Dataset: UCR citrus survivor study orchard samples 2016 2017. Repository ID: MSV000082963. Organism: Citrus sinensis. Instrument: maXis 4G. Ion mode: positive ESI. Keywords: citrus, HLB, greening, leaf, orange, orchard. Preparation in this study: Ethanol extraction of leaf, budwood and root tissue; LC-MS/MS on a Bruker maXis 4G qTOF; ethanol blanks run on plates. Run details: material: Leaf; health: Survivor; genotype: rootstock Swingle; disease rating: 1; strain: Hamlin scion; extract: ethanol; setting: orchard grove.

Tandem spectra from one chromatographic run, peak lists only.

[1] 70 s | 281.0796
peak 281.081 / 999
peak 219.061 / 158
peak 263.907 / 128
peak 199.949 / 121
peak 257.054 / 117
peak 155.101 / 102
peak 200.961 / 102
peak 204.936 / 102
peak 262.954 / 98
peak 165.130 / 94
peak 211.941 / 90
peak 234.882 / 79
peak 233.931 / 75
peak 216.909 / 72
peak 183.976 / 68
peak 239.896 / 68
peak 254.931 / 57

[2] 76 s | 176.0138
peak 176.011 / 999
peak 165.984 / 313
peak 138.949 / 290
peak 158.961 / 213
peak 84.961 / 191
peak 156.962 / 183
peak 139.933 / 160
peak 149.011 / 153
peak 106.985 / 145
peak 157.997 / 137
peak 145.031 / 107
peak 120.977 / 92

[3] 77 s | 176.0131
peak 176.012 / 999
peak 157.998 / 793
peak 125.004 / 500
peak 156.957 / 382
peak 106.993 / 323
peak 84.957 / 294
peak 156.978 / 255
peak 140.986 / 216
peak 150.013 / 206
peak 158.086 / 196
peak 120.954 / 186
peak 158.958 / 167
peak 144.965 / 147
peak 158.992 / 147
peak 159.012 / 147
peak 146.967 / 118

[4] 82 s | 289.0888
peak 289.089 / 999
peak 229.085 / 226
peak 201.060 / 219
peak 207.092 / 168
peak 243.042 / 152
peak 249.904 / 133
peak 227.887 / 129
peak 271.079 / 129
peak 245.131 / 125
peak 248.984 / 125
peak 218.082 / 117
peak 166.049 / 113
peak 210.997 / 113
peak 226.053 / 113
peak 251.067 / 109
peak 266.967 / 101
peak 195.981 / 94
peak 186.062 / 90

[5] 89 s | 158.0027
peak 125.002 / 999
peak 106.992 / 806
peak 158.001 / 637
peak 116.976 / 161
peak 133.975 / 137
peak 152.998 / 133
peak 131.057 / 121
peak 134.979 / 113
peak 136.954 / 113
peak 124.974 / 109
peak 141.955 / 105
peak 142.983 / 105
peak 134.941 / 101
peak 114.083 / 89
peak 113.961 / 85
peak 141.092 / 85
peak 93.036 / 77
peak 139.003 / 68

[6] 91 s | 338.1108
peak 338.110 / 999
peak 176.070 / 193
peak 319.049 / 174
peak 105.032 / 170
peak 275.073 / 170
peak 174.112 / 147
peak 249.062 / 143
peak 130.069 / 123
peak 263.054 / 123
peak 316.066 / 123
peak 150.974 / 120
peak 234.993 / 120
peak 148.078 / 116
peak 294.935 / 112
peak 300.084 / 112
peak 157.085 / 108
peak 187.025 / 108
peak 203.035 / 108

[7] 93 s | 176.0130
peak 149.059 / 999
peak 145.028 / 985
peak 158.005 / 456
peak 162.020 / 456
peak 132.035 / 399
peak 117.030 / 271
peak 148.977 / 271
peak 125.001 / 257
peak 134.036 / 257
peak 170.962 / 243
peak 151.943 / 228
peak 106.071 / 200

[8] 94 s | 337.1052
peak 337.105 / 999
peak 306.073 / 63
peak 317.161 / 59
peak 91.039 / 52
peak 185.100 / 49
peak 303.137 / 49
peak 245.962 / 47
peak 305.103 / 47
peak 335.179 / 47
peak 121.104 / 45
peak 258.036 / 45
peak 292.060 / 45
peak 312.086 / 45
peak 95.080 / 44
peak 128.015 / 44
peak 257.087 / 44
peak 276.897 / 44
peak 168.066 / 42

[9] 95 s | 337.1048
peak 337.105 / 999
peak 294.914 / 154
peak 310.894 / 100
peak 157.085 / 79
peak 173.027 / 77
peak 164.077 / 71
peak 136.075 / 67
peak 303.103 / 64
peak 276.037 / 62
peak 222.961 / 60
peak 227.099 / 58
peak 267.063 / 58
peak 215.016 / 54
peak 158.994 / 50
peak 204.052 / 50
peak 259.044 / 50
peak 276.901 / 50
peak 324.937 / 50

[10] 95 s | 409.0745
peak 409.078 / 999
peak 177.055 / 592
peak 199.035 / 307
peak 233.030 / 299
peak 145.029 / 167
peak 147.040 / 112
peak 136.060 / 102
peak 292.838 / 79
peak 349.955 / 79
peak 359.064 / 79
peak 294.056 / 77
peak 211.102 / 75
peak 217.038 / 71
peak 367.062 / 71
peak 296.027 / 69
peak 301.029 / 69
peak 340.959 / 67
peak 407.141 / 67

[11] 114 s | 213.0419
peak 213.041 / 999
peak 179.045 / 302
peak 98.974 / 293
peak 84.961 / 289
peak 177.007 / 222
peak 162.007 / 173
peak 178.991 / 146
peak 204.082 / 142
peak 143.991 / 138
peak 105.033 / 129
peak 133.103 / 124
peak 113.996 / 115
peak 185.057 / 115
peak 206.081 / 111
peak 116.988 / 107
peak 120.981 / 102
peak 203.066 / 102
peak 125.988 / 84

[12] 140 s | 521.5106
peak 177.055 / 999
peak 507.497 / 732
peak 145.027 / 433
peak 374.127 / 433
peak 498.493 / 352
peak 373.118 / 332
peak 175.040 / 311
peak 207.134 / 235
peak 165.129 / 230
peak 337.102 / 198
peak 207.067 / 182
peak 355.124 / 178
peak 395.080 / 162
peak 203.189 / 158
peak 329.128 / 158
peak 473.142 / 154
peak 331.059 / 150
peak 225.144 / 146

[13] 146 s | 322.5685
peak 320.062 / 999
peak 311.070 / 519
peak 254.042 / 328
peak 313.072 / 308
peak 281.075 / 260
peak 115.039 / 248
peak 116.985 / 232
peak 266.036 / 216
peak 271.066 / 188
peak 215.039 / 180
peak 245.041 / 180
peak 302.064 / 176
peak 316.000 / 176
peak 191.025 / 168
peak 319.046 / 168
peak 216.039 / 164
peak 152.987 / 156
peak 188.024 / 156

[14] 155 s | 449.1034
peak 287.055 / 999
peak 395.068 / 267
peak 159.065 / 245
peak 233.079 / 209
peak 129.054 / 195
peak 334.081 / 191
peak 237.027 / 188
peak 200.024 / 184
peak 377.054 / 180
peak 295.047 / 173
peak 376.078 / 170
peak 85.031 / 166
peak 153.016 / 155
peak 325.082 / 155
peak 368.075 / 155
peak 201.009 / 144
peak 234.992 / 144
peak 316.072 / 141

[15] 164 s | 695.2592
peak 299.117 / 999
peak 281.107 / 470
peak 317.127 / 430
peak 385.113 / 272
peak 695.259 / 255
peak 300.122 / 223
peak 403.129 / 214
peak 505.245 / 182
peak 263.098 / 176
peak 367.108 / 159
peak 471.119 / 151
peak 341.128 / 133
peak 523.261 / 128
peak 609.258 / 113
peak 591.247 / 108
peak 243.054 / 105
peak 220.994 / 99
peak 178.985 / 88

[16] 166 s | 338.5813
peak 271.061 / 999
peak 337.060 / 296
peak 327.067 / 226
peak 272.062 / 189
peak 316.970 / 181
peak 318.069 / 155
peak 296.126 / 152
peak 245.033 / 141
peak 295.306 / 133
peak 234.958 / 130
peak 258.269 / 122
peak 286.005 / 118
peak 245.115 / 115
peak 330.080 / 111
peak 211.054 / 107
peak 309.051 / 107
peak 97.007 / 100
peak 149.013 / 100

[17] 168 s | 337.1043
peak 337.106 / 999
peak 271.061 / 100
peak 294.917 / 79
peak 312.934 / 68
peak 305.100 / 47
peak 97.065 / 45
peak 159.124 / 45
peak 231.173 / 45
peak 272.059 / 45
peak 250.935 / 42
peak 307.120 / 41
peak 152.986 / 40
peak 161.012 / 38
peak 144.991 / 35
peak 153.016 / 35
peak 174.061 / 34
peak 252.045 / 34
peak 188.145 / 33

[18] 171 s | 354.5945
peak 343.089 / 999
peak 325.073 / 846
peak 303.084 / 679
peak 334.079 / 550
peak 153.017 / 396
peak 177.055 / 369
peak 326.077 / 167
peak 237.027 / 120
peak 221.047 / 87
peak 253.064 / 85
peak 344.992 / 85
peak 185.012 / 84
peak 203.024 / 84
peak 179.027 / 74
peak 125.994 / 73
peak 324.955 / 71
peak 220.992 / 67
peak 353.081 / 65

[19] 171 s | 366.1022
peak 343.087 / 999
peak 334.081 / 758
peak 325.076 / 699
peak 303.087 / 594
peak 153.018 / 401
peak 177.055 / 253
peak 237.027 / 159
peak 219.017 / 151
peak 203.021 / 129
peak 304.089 / 108
peak 335.083 / 92
peak 207.063 / 82
peak 301.070 / 76
peak 344.091 / 65
peak 359.041 / 61
peak 179.033 / 55
peak 124.990 / 53
peak 158.995 / 50

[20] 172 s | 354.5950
peak 334.083 / 999
peak 303.086 / 932
peak 325.078 / 743
peak 343.090 / 668
peak 177.054 / 441
peak 129.055 / 291
peak 304.093 / 235
peak 153.017 / 231
peak 261.051 / 220
peak 201.009 / 199
peak 189.010 / 171
peak 303.040 / 171
peak 229.045 / 164
peak 318.114 / 160
peak 137.060 / 149
peak 191.958 / 149
peak 333.848 / 149
peak 237.028 / 146

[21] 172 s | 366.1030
peak 343.086 / 999
peak 334.081 / 712
peak 325.077 / 545
peak 303.088 / 519
peak 177.054 / 246
peak 153.018 / 235
peak 237.028 / 158
peak 304.089 / 153
peak 301.071 / 147
peak 203.021 / 144
peak 219.018 / 131
peak 207.065 / 123
peak 201.007 / 88
peak 143.002 / 64
peak 161.014 / 57
peak 175.038 / 56
peak 85.029 / 55
peak 344.081 / 55

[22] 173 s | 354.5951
peak 301.070 / 999
peak 343.084 / 722
peak 286.044 / 476
peak 302.073 / 434
peak 333.071 / 346
peak 303.084 / 342
peak 177.053 / 296
peak 334.078 / 196
peak 237.025 / 192
peak 251.020 / 169
peak 258.049 / 161
peak 319.064 / 161
peak 260.067 / 154
peak 85.034 / 146
peak 324.089 / 146
peak 325.082 / 135
peak 304.046 / 131
peak 111.982 / 123

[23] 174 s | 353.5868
peak 301.070 / 999
peak 333.076 / 199
peak 286.042 / 187
peak 325.069 / 106
peak 149.102 / 103
peak 266.948 / 96
peak 161.017 / 86
peak 197.068 / 86
peak 177.017 / 84
peak 258.053 / 81
peak 350.073 / 81
peak 286.996 / 79
peak 298.000 / 76
peak 83.049 / 71
peak 264.034 / 71
peak 304.093 / 71
peak 176.984 / 69
peak 207.066 / 64

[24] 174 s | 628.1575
peak 301.070 / 999
peak 393.052 / 228
peak 375.038 / 216
peak 628.157 / 172
peak 463.121 / 155
peak 302.077 / 147
peak 303.081 / 141
peak 378.026 / 69
peak 286.047 / 68
peak 609.195 / 67
peak 357.024 / 65
peak 360.016 / 64
peak 376.042 / 57
peak 301.018 / 53
peak 394.051 / 46

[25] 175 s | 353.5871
peak 301.069 / 999
peak 333.066 / 219
peak 302.077 / 201
peak 258.058 / 183
peak 340.051 / 174
peak 343.120 / 174
peak 286.045 / 152
peak 267.107 / 134
peak 275.095 / 125
peak 154.020 / 120
peak 221.026 / 120
peak 85.023 / 116
peak 234.985 / 116
peak 309.034 / 116
peak 173.007 / 112
peak 212.922 / 112
peak 110.069 / 107
peak 157.103 / 103

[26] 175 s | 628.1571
peak 301.064 / 999
peak 323.254 / 455
peak 305.246 / 389
peak 341.270 / 385
peak 359.276 / 342
peak 169.121 / 324
peak 302.075 / 314
peak 393.048 / 314
peak 306.251 / 295
peak 609.198 / 277
peak 311.258 / 263
peak 307.265 / 258
peak 123.117 / 249
peak 628.149 / 249
peak 153.126 / 235
peak 139.117 / 220
peak 303.088 / 211
peak 463.126 / 197

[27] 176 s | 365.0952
peak 301.070 / 999
peak 333.072 / 542
peak 342.083 / 175
peak 286.054 / 165
peak 334.082 / 157
peak 325.076 / 109
peak 237.032 / 105
peak 302.081 / 102
peak 219.018 / 91
peak 203.020 / 86
peak 258.042 / 86
peak 343.093 / 86
peak 158.998 / 83
peak 157.019 / 75
peak 110.978 / 71
peak 161.012 / 64
peak 221.030 / 60
peak 175.032 / 59

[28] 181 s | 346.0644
peak 346.066 / 999
peak 332.052 / 850
peak 324.072 / 456
peak 325.077 / 438
peak 303.046 / 386
peak 202.056 / 342
peak 321.050 / 324
peak 271.061 / 307
peak 261.033 / 298
peak 176.946 / 263
peak 175.024 / 254
peak 177.002 / 245
peak 252.044 / 245
peak 164.078 / 228
peak 284.156 / 219
peak 302.082 / 219
peak 146.060 / 210
peak 285.039 / 210

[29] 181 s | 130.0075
peak 130.007 / 999
peak 97.008 / 733
peak 116.986 / 266
peak 113.959 / 257
peak 84.083 / 247
peak 88.982 / 247
peak 104.027 / 200
peak 78.995 / 190
peak 120.021 / 190

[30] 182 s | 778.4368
peak 778.437 / 999
peak 254.163 / 44
peak 334.185 / 33
peak 750.450 / 32
peak 335.200 / 32
peak 351.223 / 31
peak 480.230 / 28
peak 244.113 / 26
peak 310.200 / 24
peak 481.237 / 23
peak 761.423 / 23
peak 237.140 / 20
peak 751.452 / 20
peak 673.704 / 19
peak 697.794 / 19
peak 662.386 / 19
peak 594.331 / 18
peak 522.520 / 17

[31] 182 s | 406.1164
peak 297.101 / 999
peak 383.098 / 531
peak 279.092 / 130
peak 261.081 / 125
peak 339.115 / 112
peak 315.113 / 105
peak 213.044 / 97
peak 377.084 / 97
peak 333.129 / 94
peak 356.083 / 92
peak 384.097 / 90
peak 297.018 / 86
peak 314.982 / 83
peak 291.033 / 81
peak 356.053 / 81
peak 366.865 / 81
peak 321.050 / 79
peak 241.935 / 75

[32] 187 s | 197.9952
peak 174.974 / 999
peak 176.013 / 451
peak 157.994 / 228
peak 176.976 / 214
peak 179.989 / 190
peak 176.064 / 181
peak 105.032 / 177
peak 133.003 / 167
peak 125.002 / 163
peak 158.966 / 121
peak 192.984 / 102
peak 128.019 / 98
peak 180.112 / 88
peak 193.966 / 88
peak 175.968 / 84
peak 194.051 / 79
peak 156.976 / 65
peak 193.105 / 56

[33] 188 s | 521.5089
peak 207.063 / 999
peak 498.492 / 799
peak 507.500 / 753
peak 498.991 / 352
peak 510.004 / 278
peak 175.040 / 268
peak 516.509 / 210
peak 208.068 / 165
peak 177.055 / 158
peak 498.707 / 155
peak 321.110 / 139
peak 339.110 / 136
peak 502.710 / 136
peak 365.202 / 129
peak 137.059 / 126
peak 418.136 / 126
peak 258.079 / 120
peak 518.295 / 120

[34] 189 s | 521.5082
peak 498.497 / 999
peak 507.501 / 811
peak 175.038 / 273
peak 207.062 / 273
peak 149.131 / 264
peak 427.100 / 211
peak 432.281 / 206
peak 121.101 / 202
peak 498.992 / 197
peak 519.010 / 193
peak 519.188 / 193
peak 170.171 / 170
peak 199.064 / 161
peak 404.107 / 161
peak 508.510 / 161
peak 201.042 / 157
peak 201.165 / 157
peak 463.179 / 157

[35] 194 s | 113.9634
peak 113.963 / 999
peak 90.946 / 184
peak 90.020 / 134
peak 84.069 / 125
peak 99.001 / 109
peak 108.955 / 96

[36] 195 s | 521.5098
peak 507.501 / 999
peak 271.059 / 349
peak 498.489 / 349
peak 207.070 / 315
peak 431.875 / 170
peak 468.180 / 166
peak 507.432 / 166
peak 442.492 / 162
peak 453.947 / 157
peak 259.104 / 153
peak 463.007 / 153
peak 506.214 / 153
peak 235.175 / 145
peak 267.090 / 140
peak 363.052 / 140
peak 452.505 / 140
peak 508.003 / 140
peak 515.185 / 140

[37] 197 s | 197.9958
peak 174.976 / 999
peak 176.012 / 464
peak 192.981 / 169
peak 156.959 / 132
peak 194.994 / 129
peak 192.945 / 104
peak 157.997 / 98
peak 158.013 / 96
peak 157.961 / 93
peak 140.068 / 90
peak 185.200 / 90
peak 176.044 / 82
peak 185.047 / 82
peak 105.036 / 73
peak 155.989 / 68
peak 106.993 / 65
peak 125.007 / 59
peak 176.986 / 53

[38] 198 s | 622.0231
peak 622.028 / 999
peak 207.064 / 316
peak 245.936 / 131
peak 457.990 / 97
peak 145.049 / 83
peak 619.214 / 81
peak 620.206 / 77
peak 595.026 / 75
peak 151.109 / 70
peak 436.965 / 70
peak 350.865 / 64
peak 534.528 / 64
peak 620.180 / 64
peak 292.959 / 62
peak 472.157 / 62
peak 212.922 / 60
peak 300.156 / 60
peak 416.135 / 60

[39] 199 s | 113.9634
peak 113.964 / 999
peak 90.950 / 306
peak 83.060 / 145
peak 99.004 / 63

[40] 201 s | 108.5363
peak 96.010 / 999
peak 87.004 / 734
peak 86.006 / 289
peak 100.071 / 217

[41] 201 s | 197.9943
peak 174.973 / 999
peak 192.982 / 376
peak 175.963 / 201
peak 176.988 / 174
peak 158.976 / 170
peak 197.991 / 159
peak 146.034 / 139
peak 157.981 / 132
peak 158.005 / 132
peak 124.979 / 101
peak 176.017 / 97
peak 102.972 / 89
peak 142.078 / 89
peak 115.958 / 85
peak 194.988 / 81
peak 123.036 / 77
peak 193.985 / 77
peak 156.970 / 74

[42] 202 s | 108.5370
peak 98.513 / 999
peak 96.010 / 394
peak 86.998 / 124
peak 105.012 / 55

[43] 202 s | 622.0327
peak 622.030 / 999
peak 619.241 / 129
peak 287.941 / 127
peak 207.070 / 123
peak 274.936 / 98
peak 289.951 / 96
peak 540.008 / 96
peak 110.109 / 72
peak 302.068 / 72
peak 420.173 / 72
peak 558.034 / 72
peak 177.095 / 68
peak 367.109 / 68
peak 501.541 / 68
peak 134.057 / 66
peak 461.825 / 66
peak 135.121 / 64
peak 137.096 / 64

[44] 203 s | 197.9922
peak 174.974 / 999
peak 192.985 / 449
peak 106.992 / 351
peak 156.964 / 239
peak 158.001 / 239
peak 197.995 / 138
peak 125.001 / 90
peak 176.967 / 87
peak 143.013 / 80
peak 158.932 / 80
peak 171.037 / 80
peak 170.965 / 76
peak 140.957 / 69
peak 194.991 / 69
peak 154.945 / 62
peak 176.005 / 62
peak 179.960 / 62
peak 132.967 / 58

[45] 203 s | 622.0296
peak 622.028 / 999
peak 207.062 / 167
peak 619.297 / 119
peak 303.088 / 104
peak 175.038 / 93
peak 245.078 / 91
peak 558.019 / 89
peak 201.015 / 82
peak 81.033 / 78
peak 163.081 / 78
peak 620.232 / 78
peak 357.197 / 76
peak 384.715 / 76
peak 418.208 / 76
peak 510.747 / 76
peak 178.089 / 74
peak 343.005 / 74
peak 370.688 / 74

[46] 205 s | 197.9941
peak 174.974 / 999
peak 192.981 / 229
peak 176.968 / 209
peak 156.977 / 176
peak 176.043 / 143
peak 157.005 / 123
peak 169.044 / 106
peak 194.993 / 106
peak 170.041 / 102
peak 175.969 / 102
peak 165.071 / 98
peak 173.048 / 94
peak 176.012 / 90
peak 169.065 / 82
peak 167.086 / 70
peak 158.962 / 57

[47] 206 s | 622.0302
peak 622.029 / 999
peak 323.042 / 136
peak 245.936 / 131
peak 602.025 / 117
peak 393.974 / 98
peak 79.055 / 91
peak 415.971 / 91
peak 441.186 / 88
peak 285.175 / 86
peak 147.064 / 81
peak 252.982 / 79
peak 424.362 / 79
peak 504.973 / 79
peak 566.097 / 76
peak 550.434 / 74
peak 139.110 / 72
peak 619.299 / 72
peak 129.054 / 69

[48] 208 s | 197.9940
peak 174.972 / 999
peak 175.969 / 218
peak 176.012 / 188
peak 84.965 / 154
peak 106.985 / 154
peak 156.965 / 154
peak 197.991 / 154
peak 134.998 / 149
peak 192.984 / 145
peak 193.979 / 141
peak 194.069 / 132
peak 158.970 / 124
peak 125.001 / 107
peak 176.985 / 94
peak 176.965 / 90
peak 194.993 / 77
peak 120.876 / 68
peak 138.964 / 60

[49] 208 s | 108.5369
peak 105.011 / 999
peak 86.986 / 852
peak 94.990 / 764

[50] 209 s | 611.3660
peak 327.292 / 999
peak 309.278 / 488
peak 289.254 / 321
peak 291.270 / 321
peak 328.292 / 296
peak 345.295 / 254
peak 123.114 / 241
peak 153.130 / 218
peak 81.071 / 215
peak 307.260 / 206
peak 163.147 / 202
peak 119.083 / 199
peak 325.274 / 193
peak 273.259 / 177
peak 121.100 / 173
peak 147.064 / 170
peak 308.262 / 170
peak 297.288 / 161

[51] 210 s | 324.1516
peak 315.145 / 999
peak 300.139 / 782
peak 301.146 / 444
peak 271.097 / 399
peak 123.116 / 333
peak 219.023 / 247
peak 241.046 / 247
peak 316.146 / 237
peak 282.077 / 227
peak 281.077 / 222
peak 272.068 / 207
peak 298.109 / 197
peak 299.087 / 192
peak 232.047 / 182
peak 288.118 / 182
peak 181.129 / 177
peak 196.053 / 177
peak 300.312 / 172

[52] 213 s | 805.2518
peak 497.145 / 999
peak 498.145 / 660
peak 179.033 / 495
peak 153.020 / 314
peak 195.054 / 234
peak 163.041 / 165
peak 657.187 / 161
peak 149.058 / 157
peak 154.025 / 153
peak 802.675 / 149
peak 495.820 / 145
peak 351.161 / 141
peak 795.293 / 141
peak 87.009 / 137
peak 314.069 / 137
peak 520.255 / 137
peak 637.158 / 137
peak 245.032 / 133

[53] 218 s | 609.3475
peak 307.264 / 999
peak 289.251 / 723
peak 207.064 / 484
peak 325.274 / 339
peak 305.247 / 335
peak 308.278 / 294
peak 555.325 / 289
peak 349.146 / 258
peak 139.109 / 244
peak 327.288 / 244
peak 121.097 / 235
peak 343.286 / 235
peak 123.119 / 230
peak 323.257 / 226
peak 165.129 / 194
peak 119.110 / 190
peak 595.167 / 190
peak 489.231 / 181

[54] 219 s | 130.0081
peak 130.007 / 999
peak 120.023 / 252
peak 119.021 / 217
peak 88.983 / 161
peak 106.991 / 126
peak 120.006 / 116
peak 78.996 / 111

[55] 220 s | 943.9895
peak 943.997 / 999
peak 923.462 / 211
peak 941.439 / 178
peak 454.515 / 163
peak 928.432 / 159
peak 444.039 / 154
peak 458.369 / 154
peak 761.681 / 154
peak 417.177 / 149
peak 483.196 / 149
peak 507.190 / 144
peak 345.097 / 139
peak 922.804 / 139
peak 125.097 / 135
peak 257.177 / 135
peak 347.217 / 135
peak 560.045 / 135
peak 604.312 / 135

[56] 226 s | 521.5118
peak 274.070 / 999
peak 275.074 / 468
peak 507.499 / 224
peak 498.491 / 208
peak 498.429 / 121
peak 474.198 / 112
peak 245.954 / 94
peak 136.857 / 90
peak 231.057 / 87
peak 498.995 / 87
peak 232.043 / 85
peak 500.838 / 83
peak 430.473 / 81
peak 229.923 / 76
peak 508.000 / 76
peak 340.081 / 72
peak 473.156 / 72
peak 498.532 / 72

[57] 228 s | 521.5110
peak 507.500 / 999
peak 498.499 / 720
peak 275.073 / 203
peak 274.066 / 183
peak 508.006 / 146
peak 434.756 / 135
peak 472.156 / 124
peak 371.867 / 113
peak 368.874 / 110
peak 474.828 / 107
peak 509.507 / 107
peak 270.918 / 104
peak 231.053 / 98
peak 518.986 / 98
peak 336.892 / 96
peak 470.814 / 96
peak 343.053 / 93
peak 255.196 / 90

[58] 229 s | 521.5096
peak 507.496 / 999
peak 274.075 / 867
peak 498.496 / 371
peak 507.996 / 273
peak 518.629 / 179
peak 505.183 / 175
peak 429.061 / 171
peak 516.508 / 166
peak 435.442 / 158
peak 349.905 / 154
peak 251.007 / 149
peak 177.049 / 145
peak 328.177 / 145
peak 442.823 / 145
peak 498.693 / 145
peak 145.025 / 128
peak 214.016 / 128
peak 431.336 / 128

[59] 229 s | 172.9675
peak 150.012 / 999
peak 145.100 / 157
peak 102.969 / 153
peak 128.060 / 148
peak 168.023 / 143
peak 122.018 / 125
peak 130.044 / 106
peak 172.969 / 106
peak 101.098 / 92
peak 108.988 / 92
peak 125.987 / 92
peak 151.018 / 92
peak 84.957 / 88
peak 149.941 / 83
peak 129.067 / 69
peak 169.944 / 60
peak 149.015 / 51

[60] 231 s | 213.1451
peak 213.147 / 999
peak 125.989 / 187
peak 195.124 / 120
peak 172.969 / 118
peak 133.976 / 100
peak 143.996 / 80
peak 84.961 / 72
peak 162.006 / 59
peak 191.939 / 55
peak 107.086 / 54
peak 152.104 / 43
peak 97.025 / 41
peak 115.008 / 41
peak 189.078 / 41
peak 191.126 / 41
peak 151.065 / 39
peak 160.966 / 37
peak 202.951 / 35

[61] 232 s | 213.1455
peak 213.147 / 999
peak 162.009 / 131
peak 125.987 / 112
peak 172.965 / 79
peak 133.981 / 67
peak 143.994 / 56
peak 167.015 / 52
peak 189.075 / 51
peak 106.960 / 50
peak 206.975 / 45
peak 143.976 / 32
peak 145.955 / 32
peak 96.991 / 27
peak 99.986 / 20
peak 187.051 / 19
peak 195.097 / 19
peak 195.124 / 19
peak 120.976 / 18

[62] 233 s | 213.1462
peak 213.147 / 999
peak 162.008 / 226
peak 195.122 / 127
peak 195.060 / 124
peak 125.984 / 104
peak 106.038 / 77
peak 149.944 / 77
peak 185.057 / 77
peak 197.982 / 67
peak 185.010 / 65
peak 172.949 / 60
peak 190.003 / 60
peak 192.009 / 60
peak 84.961 / 50
peak 133.974 / 50
peak 143.994 / 50
peak 179.133 / 47
peak 197.057 / 45

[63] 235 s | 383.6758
peak 383.677 / 999
peak 374.671 / 109
peak 368.668 / 61
peak 375.174 / 59
peak 239.105 / 32
peak 313.145 / 32
peak 354.674 / 28
peak 341.167 / 25
peak 207.068 / 23
peak 369.674 / 22
peak 221.133 / 20
peak 314.153 / 20
peak 198.057 / 18
peak 257.095 / 18
peak 380.063 / 18
peak 311.364 / 18
peak 326.162 / 17
peak 164.149 / 17

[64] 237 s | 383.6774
peak 383.676 / 999
peak 374.671 / 145
peak 375.173 / 56
peak 369.678 / 43
peak 369.176 / 35
peak 360.679 / 25
peak 136.075 / 24
peak 368.675 / 23
peak 370.180 / 19
peak 312.131 / 16
peak 313.137 / 16
peak 192.033 / 14
peak 219.074 / 14
peak 321.141 / 13
peak 365.666 / 13
peak 376.695 / 12
peak 361.176 / 11
peak 134.068 / 10

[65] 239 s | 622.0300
peak 622.032 / 999
peak 540.001 / 126
peak 337.105 / 69
peak 393.974 / 69
peak 460.022 / 66
peak 433.988 / 61
peak 262.101 / 60
peak 267.937 / 60
peak 204.973 / 55
peak 465.764 / 55
peak 446.803 / 54
peak 514.045 / 54
peak 477.988 / 52
peak 337.187 / 47
peak 196.054 / 46
peak 323.199 / 46
peak 325.669 / 46
peak 358.125 / 46

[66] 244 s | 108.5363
peak 96.007 / 999
peak 78.000 / 641
peak 106.041 / 603
peak 86.004 / 528
peak 87.002 / 452

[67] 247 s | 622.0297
peak 622.031 / 999
peak 477.994 / 159
peak 291.918 / 119
peak 329.957 / 111
peak 274.910 / 101
peak 187.129 / 77
peak 225.932 / 77
peak 339.273 / 73
peak 393.966 / 71
peak 346.148 / 67
peak 445.009 / 65
peak 419.839 / 63
peak 449.749 / 63
peak 269.949 / 59
peak 409.918 / 59
peak 618.753 / 57
peak 507.867 / 55
peak 145.095 / 54

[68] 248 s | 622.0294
peak 622.029 / 999
peak 333.953 / 120
peak 393.966 / 63
peak 618.367 / 61
peak 161.137 / 60
peak 477.990 / 57
peak 540.002 / 57
peak 552.094 / 57
peak 195.099 / 52
peak 558.331 / 52
peak 329.885 / 50
peak 425.117 / 50
peak 274.945 / 49
peak 377.146 / 49
peak 531.221 / 47
peak 415.986 / 44
peak 428.840 / 44
peak 507.129 / 44

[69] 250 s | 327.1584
peak 327.155 / 999
peak 271.095 / 546
peak 255.062 / 351
peak 239.067 / 313
peak 297.111 / 250
peak 298.115 / 195
peak 297.135 / 186
peak 288.066 / 174
peak 283.861 / 169
peak 200.946 / 161
peak 267.066 / 157
peak 203.048 / 144
peak 299.054 / 135
peak 253.049 / 131
peak 299.905 / 131
peak 240.934 / 127
peak 307.884 / 127
peak 316.065 / 127

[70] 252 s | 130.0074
peak 130.010 / 999
peak 88.951 / 316
peak 126.993 / 235
peak 107.013 / 228
peak 86.019 / 220
peak 79.001 / 213
peak 97.006 / 191
peak 127.013 / 184
peak 88.983 / 176
peak 124.998 / 176
peak 89.938 / 169
peak 120.014 / 169
peak 119.001 / 125

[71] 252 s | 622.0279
peak 622.026 / 999
peak 247.929 / 155
peak 517.000 / 92
peak 267.945 / 90
peak 476.004 / 90
peak 529.184 / 86
peak 557.744 / 82
peak 302.038 / 80
peak 207.114 / 75
peak 373.970 / 73
peak 447.337 / 73
peak 102.062 / 71
peak 248.916 / 71
peak 145.031 / 69
peak 467.493 / 69
peak 590.711 / 67
peak 205.003 / 64
peak 228.905 / 64

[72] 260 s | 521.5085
peak 498.491 / 999
peak 507.497 / 492
peak 510.002 / 354
peak 498.705 / 263
peak 247.930 / 225
peak 429.348 / 215
peak 316.123 / 191
peak 389.857 / 182
peak 446.871 / 182
peak 459.107 / 172
peak 434.106 / 158
peak 466.744 / 158
peak 437.472 / 153
peak 489.490 / 148
peak 518.561 / 143
peak 416.946 / 139
peak 436.846 / 139
peak 380.858 / 134

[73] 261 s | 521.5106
peak 507.502 / 999
peak 498.495 / 329
peak 462.767 / 219
peak 418.848 / 199
peak 379.853 / 175
peak 357.059 / 146
peak 489.683 / 146
peak 337.191 / 138
peak 319.936 / 134
peak 369.913 / 130
peak 453.973 / 130
peak 293.196 / 126
peak 416.665 / 126
peak 340.925 / 118
peak 482.876 / 118
peak 199.075 / 114
peak 275.123 / 114
peak 454.932 / 114

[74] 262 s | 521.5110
peak 507.501 / 999
peak 510.004 / 288
peak 519.003 / 251
peak 299.901 / 232
peak 508.498 / 218
peak 498.984 / 200
peak 485.893 / 181
peak 498.493 / 181
peak 339.663 / 172
peak 507.766 / 172
peak 295.010 / 167
peak 161.099 / 158
peak 335.960 / 158
peak 399.903 / 153
peak 468.191 / 153
peak 229.923 / 149
peak 335.034 / 149
peak 504.248 / 149
